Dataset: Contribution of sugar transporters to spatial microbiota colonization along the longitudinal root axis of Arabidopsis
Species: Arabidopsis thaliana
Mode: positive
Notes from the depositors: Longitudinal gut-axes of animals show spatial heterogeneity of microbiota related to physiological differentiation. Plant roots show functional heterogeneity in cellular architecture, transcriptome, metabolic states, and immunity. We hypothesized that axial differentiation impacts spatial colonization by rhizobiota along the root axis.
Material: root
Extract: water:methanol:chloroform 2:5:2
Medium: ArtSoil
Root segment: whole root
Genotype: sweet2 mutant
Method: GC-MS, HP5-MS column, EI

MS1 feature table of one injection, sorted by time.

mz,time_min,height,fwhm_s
155.0,8.88,1.9e3,5
102.1,8.89,8.7e3,1
115.0,8.90,3.1e3,2
232.1,8.90,2.1e3,1
142.1,8.91,1.1e4,2
341.0,8.92,2.0e3,2
156.0,8.93,2.9e3,2
160.1,8.93,1.6e3,2
85.1,8.94,7.5e3,2
84.0,8.94,3.2e3,2
99.1,8.94,2.3e3,2
155.1,8.94,1.9e3,2
141.1,8.94,1.8e3,2
117.0,9.00,7.4e3,2
201.1,9.00,1.6e3,1
256.0,9.00,3.5e3,1
118.0,9.00,1.9e3,2
203.0,9.00,1.6e3,2
112.0,9.01,5.3e3,1
162.0,9.01,2.7e3,1
132.0,9.01,2.6e3,4
86.0,9.02,8.0e3,2
100.0,9.02,5.0e3,2
276.1,9.02,4.8e3,1
101.0,9.02,2.0e3,2
250.0,9.02,2.2e3,2
249.1,9.03,5.4e3,2
172.0,9.03,1.3e4,1
173.0,9.03,9.0e3,1
133.0,9.03,8.8e3,2
129.0,9.03,8.0e3,1
116.0,9.03,5.8e3,1
72.1,9.03,4.6e3,3
61.0,9.03,3.1e3,2
145.0,9.03,2.2e3,2
218.1,9.04,4.5e3,1
113.0,9.04,2.7e3,2
115.0,9.04,2.7e3,2
262.0,9.04,2.2e3,1
143.0,9.04,1.6e3,3
183.0,9.04,4.2e3,1
156.1,9.04,2.5e3,2
217.0,9.04,1.8e3,4
109.0,9.04,1.7e3,1
119.0,9.04,1.6e3,4
111.0,9.05,1.8e3,2
98.0,9.08,1.8e3,2
207.0,9.09,5.2e3,2
325.0,9.09,1.4e4,2
431.1,9.09,1.1e4,1
325.9,9.09,5.7e3,1
327.0,9.09,3.5e3,2
191.0,9.09,2.2e3,2
266.9,9.09,1.8e3,2
250.9,9.09,1.7e3,2
310.9,9.09,1.6e3,2
101.0,9.10,2.3e3,2
116.0,9.11,7.2e3,2
144.0,9.11,2.4e3,2
240.0,9.11,2.2e3,1
84.1,9.14,4.4e3,2
85.1,9.14,1.3e4,2
113.1,9.14,5.8e3,2
70.1,9.14,3.7e3,2
99.1,9.14,3.6e3,2
83.0,9.14,2.5e3,2
155.1,9.14,2.4e3,2
112.1,9.14,1.6e3,2
254.1,9.14,5.2e3,2
239.0,9.14,2.3e3,1
203.0,9.14,2.1e3,1
185.1,9.14,2.0e3,2
180.0,9.16,2.6e3,2
183.0,9.22,3.1e3,2
221.0,9.22,1.6e3,2
71.1,9.24,6.0e3,3
85.1,9.24,3.8e3,3
129.0,9.26,2.0e3,2
116.0,9.26,4.4e3,2
179.0,9.26,2.6e3,1
227.1,9.27,8.8e3,1
144.0,9.27,2.6e3,1
202.0,9.27,2.0e3,1
100.0,9.27,4.1e3,1
186.0,9.27,2.0e3,1
102.0,9.28,3.1e3,2
103.0,9.28,5.8e3,2
307.1,9.28,1.7e3,2
189.1,9.29,1.0e4,1
292.1,9.29,9.3e3,1
205.1,9.29,4.3e3,1
190.0,9.29,2.5e3,1
191.0,9.29,1.7e3,2
117.0,9.29,5.7e3,2
101.0,9.29,3.4e3,3
119.0,9.29,2.0e3,3
222.0,9.31,2.1e3,2
341.0,9.31,1.7e3,2
95.0,9.31,1.6e3,2
86.0,9.32,2.8e3,2
135.0,9.32,1.8e3,2
184.0,9.33,1.4e4,2
285.1,9.33,5.8e3,2
174.1,9.33,3.8e3,1
99.0,9.35,4.2e3,2
241.1,9.35,9.8e3,1
256.1,9.35,5.6e3,1
255.1,9.35,4.3e3,2
113.0,9.35,2.7e3,2
143.0,9.38,3.3e3,2
129.0,9.41,2.0e3,2
103.0,9.42,5.4e3,2
191.0,9.42,1.8e3,2
222.0,9.45,2.4e3,2
282.0,9.45,1.7e3,2
221.1,9.45,8.2e3,2
266.9,9.45,3.7e3,1
356.0,9.45,1.8e3,1
281.0,9.46,4.5e3,2
355.0,9.46,3.7e3,1
443.1,9.46,3.2e3,2
217.1,9.46,2.7e3,2
268.0,9.46,1.7e3,2
225.1,9.48,1.7e3,1
132.0,9.51,1.1e4,1
187.1,9.51,2.3e3,2
105.0,9.51,1.8e3,4
68.1,9.51,2.9e3,2
171.1,9.51,2.8e3,2
119.0,9.51,2.3e3,2
61.0,9.51,2.2e3,2
110.1,9.51,1.4e4,2
70.1,9.51,1.4e4,2
96.1,9.51,1.3e4,1
82.1,9.51,1.1e4,2
67.0,9.51,7.7e3,2
157.1,9.51,7.1e3,1
81.1,9.51,7.0e3,2
86.1,9.51,4.5e3,2
143.0,9.51,2.0e3,2
101.0,9.51,1.6e3,4
185.1,9.51,1.6e3,2
141.0,9.52,2.4e3,1
153.1,9.52,2.1e3,2
172.1,9.52,1.7e3,1
256.1,9.55,2.6e3,1
241.1,9.55,9.5e3,1
119.0,9.60,1.1e4,2
91.0,9.60,4.4e3,2
208.1,9.60,4.0e3,2
217.1,9.60,5.5e3,2
85.0,9.60,3.2e3,4
89.0,9.60,2.9e3,2
135.0,9.60,2.4e3,2
88.0,9.60,2.0e3,2
216.1,9.60,1.4e4,1
117.0,9.60,1.1e4,2
207.1,9.60,1.0e4,2
132.0,9.60,9.2e3,2
114.0,9.60,9.0e3,1
101.0,9.60,8.7e3,1
190.0,9.60,7.9e3,1
103.0,9.60,7.5e3,2
130.0,9.60,6.7e3,2
115.0,9.60,5.6e3,2
191.0,9.60,4.6e3,2
102.0,9.60,4.1e3,2
163.0,9.60,3.7e3,1
172.0,9.60,3.5e3,1
144.0,9.60,2.9e3,1
118.0,9.60,2.9e3,2
70.0,9.60,2.7e3,2
175.0,9.60,2.5e3,2
158.0,9.60,2.1e3,2
113.0,9.60,2.0e3,2
99.0,9.60,1.9e3,2
129.0,9.60,1.7e3,2
142.0,9.60,1.6e3,1
72.1,9.61,5.2e3,2
174.0,9.61,5.0e3,2
86.0,9.61,2.7e3,2
173.1,9.61,2.3e3,1
202.0,9.61,1.9e3,2
61.0,9.61,1.8e3,2
230.1,9.64,2.6e3,2
221.0,9.65,2.1e3,2
129.0,9.67,2.6e3,2
141.1,9.72,1.3e4,1
179.0,9.72,1.7e3,2
86.9,9.76,1.6e3,2
101.0,9.76,2.3e3,2
247.0,9.76,3.7e3,1
116.0,9.76,2.0e3,2
217.0,9.76,2.1e3,2
198.0,9.77,1.9e3,2
95.0,9.79,1.6e3,4
240.0,9.81,5.0e3,1
221.1,9.81,3.1e3,2
307.0,9.82,1.7e3,2
117.0,9.82,1.1e4,2
306.1,9.82,4.3e3,2
143.0,9.82,3.0e3,3
234.1,9.82,2.9e3,2
116.0,9.82,2.1e3,2
281.0,9.82,1.5e3,3
233.1,9.82,2.3e3,2
203.0,9.82,1.6e3,2
145.1,9.83,9.0e3,2
111.1,9.83,4.2e3,1
219.0,9.83,1.9e3,2
303.1,9.83,1.8e3,2
171.0,9.88,2.7e3,4
115.0,9.90,3.0e3,2
186.0,9.90,2.3e3,2
135.0,9.90,1.6e3,2
129.0,9.90,1.5e4,2
293.1,9.90,1.2e4,2
131.0,9.90,1.2e4,2
202.1,9.90,1.1e4,2
130.0,9.90,1.0e4,2
203.1,9.90,1.0e4,2
320.1,9.90,9.8e3,1
133.0,9.90,9.0e3,2
132.0,9.90,6.0e3,2
102.1,9.90,4.7e3,2
204.1,9.90,4.5e3,2
103.0,9.90,4.2e3,2
191.1,9.90,4.2e3,2
230.0,9.90,3.4e3,2
146.0,9.90,2.8e3,2
172.0,9.90,2.5e3,2
217.1,9.90,2.4e3,2
116.0,9.90,2.3e3,2
159.0,9.90,2.3e3,2
205.0,9.90,2.0e3,2
231.0,9.90,2.0e3,2
168.1,9.90,1.9e3,2
160.0,9.90,1.9e3,2
174.1,9.90,1.9e3,2
216.0,9.90,1.9e3,1
248.1,9.90,1.6e3,1
158.0,9.90,1.6e3,2
188.0,9.90,1.6e3,1
114.1,9.90,4.8e3,2
156.1,9.90,1.7e3,2
68.0,9.90,1.7e3,2
70.1,9.91,1.3e4,2
113.1,9.91,1.0e4,1
84.1,9.91,1.0e4,2
98.1,9.91,9.2e3,2
112.1,9.91,8.1e3,2
140.1,9.91,4.7e3,2
155.1,9.91,4.2e3,2
154.1,9.91,3.8e3,2
67.0,9.91,2.5e3,2
82.0,9.91,2.5e3,2
96.0,9.91,2.4e3,2
111.1,9.91,2.2e3,2
173.0,9.91,1.9e3,2
198.2,9.91,1.1e4,1
83.1,9.91,8.6e3,2
126.1,9.91,7.6e3,2
97.1,9.91,6.9e3,2
141.1,9.91,6.4e3,2
157.0,9.91,3.5e3,2
169.1,9.91,3.3e3,1
228.1,9.91,5.8e3,2
89.0,9.91,3.4e3,2
142.1,9.94,3.3e3,2
268.1,9.94,1.7e3,2
174.0,9.95,4.4e3,2
228.0,9.97,1.6e3,2
153.0,9.98,2.6e3,2
337.1,9.99,4.3e3,2
181.1,9.99,3.0e3,2
156.0,9.99,2.7e3,2
283.1,9.99,6.0e3,2
238.0,9.99,2.3e3,2
281.0,9.99,1.0e4,2
267.0,9.99,5.7e3,2
355.1,9.99,5.4e3,2
191.0,9.99,4.8e3,2
261.0,9.99,3.4e3,2
158.0,9.99,3.2e3,1
443.1,9.99,2.6e3,2
239.1,10.00,7.5e3,1
254.1,10.01,5.6e3,2
114.1,10.03,6.6e3,2
128.1,10.03,4.7e3,2
275.1,10.03,2.0e3,1
145.1,10.04,1.2e4,2
72.1,10.04,9.2e3,2
111.1,10.04,5.1e3,2
143.1,10.04,4.3e3,2
303.1,10.04,2.4e3,2
115.0,10.04,2.3e3,3
95.0,10.04,2.0e3,2
219.1,10.04,1.9e3,2
174.0,10.04,1.7e3,2
213.0,10.04,1.7e3,2
243.0,10.05,2.9e3,2
100.0,10.05,1.9e3,2
283.1,10.05,1.6e3,2
139.0,10.06,2.5e3,2
224.0,10.06,1.8e3,1
181.1,10.06,2.1e3,2
337.1,10.06,1.9e3,1
156.1,10.06,1.7e3,2
220.1,10.07,1.1e4,1
221.1,10.07,3.0e3,2
102.0,10.07,2.2e3,2
83.0,10.07,1.7e3,2
130.0,10.07,7.4e3,2
154.0,10.07,2.2e3,2
129.0,10.08,6.3e3,2
143.1,10.08,4.4e3,2
141.0,10.08,4.0e3,2
159.1,10.08,3.9e3,1
125.1,10.08,1.7e3,2
217.0,10.09,1.7e3,2
139.9,10.10,1.7e3,2
71.1,10.14,3.4e3,4
143.1,10.14,3.2e3,2
97.0,10.14,2.1e3,2
141.0,10.14,1.9e3,2
113.0,10.14,1.8e3,3
103.0,10.15,4.2e3,2
229.0,10.15,2.8e3,2
219.1,10.15,2.5e3,2
114.1,10.17,5.3e3,2
72.1,10.18,3.2e3,3
373.1,10.20,9.4e3,2
140.0,10.20,1.8e3,1
129.1,10.21,2.4e3,2
74.0,10.22,3.7e3,2
144.0,10.22,1.9e3,2
130.0,10.22,9.8e3,2
117.0,10.22,8.1e3,2
245.0,10.22,3.5e3,1
234.0,10.22,2.0e3,2
100.0,10.22,1.8e3,4
116.1,10.22,8.4e3,2
146.1,10.22,1.9e3,1
197.0,10.23,1.6e3,2
102.1,10.24,4.6e3,2
125.0,10.24,1.9e3,2
218.0,10.25,2.1e3,2
258.1,10.26,2.6e3,2
228.0,10.27,3.7e3,2
174.0,10.29,2.3e3,2
248.1,10.29,2.5e3,1
129.0,10.32,2.3e3,2
257.0,10.33,1.7e3,2
185.1,10.33,1.9e3,2
350.1,10.36,1.9e3,1
142.1,10.38,2.0e3,2
129.1,10.39,2.6e3,2
70.1,10.40,2.2e3,2
205.1,10.40,1.7e3,1
201.0,10.40,2.2e3,1
257.1,10.44,5.8e3,2
142.0,10.45,3.9e3,1
174.0,10.46,1.8e3,2
258.0,10.46,1.7e3,2
191.0,10.48,2.0e3,2
156.0,10.49,2.1e3,3
132.0,10.51,2.5e3,2
83.0,10.51,1.7e3,2
117.0,10.52,5.0e3,3
229.1,10.52,5.0e3,2
146.0,10.52,1.7e3,2
218.1,10.54,3.2e3,2
142.0,10.54,3.4e3,2
85.1,10.55,4.4e3,3
99.0,10.55,1.8e3,3
71.1,10.55,4.7e3,3
113.0,10.56,1.7e3,3
224.1,10.57,1.1e4,1
337.1,10.57,4.1e3,1
352.1,10.57,3.4e3,1
283.2,10.58,7.6e3,1
184.0,10.58,3.9e3,2
70.0,10.58,2.7e3,3
82.0,10.58,2.3e3,2
83.0,10.58,2.1e3,2
195.0,10.58,2.0e3,2
171.0,10.58,1.9e3,2
282.0,10.58,1.6e3,2
157.1,10.58,5.1e3,2
111.0,10.58,2.0e3,2
129.1,10.58,6.3e3,2
252.0,10.60,5.3e3,2
252.9,10.60,1.8e3,5
211.0,10.60,1.6e3,1
128.0,10.60,2.2e3,2
209.0,10.60,2.1e3,2
115.0,10.61,1.7e3,3
205.0,10.63,2.1e3,3
221.0,10.64,4.1e3,1
87.0,10.64,1.9e3,2
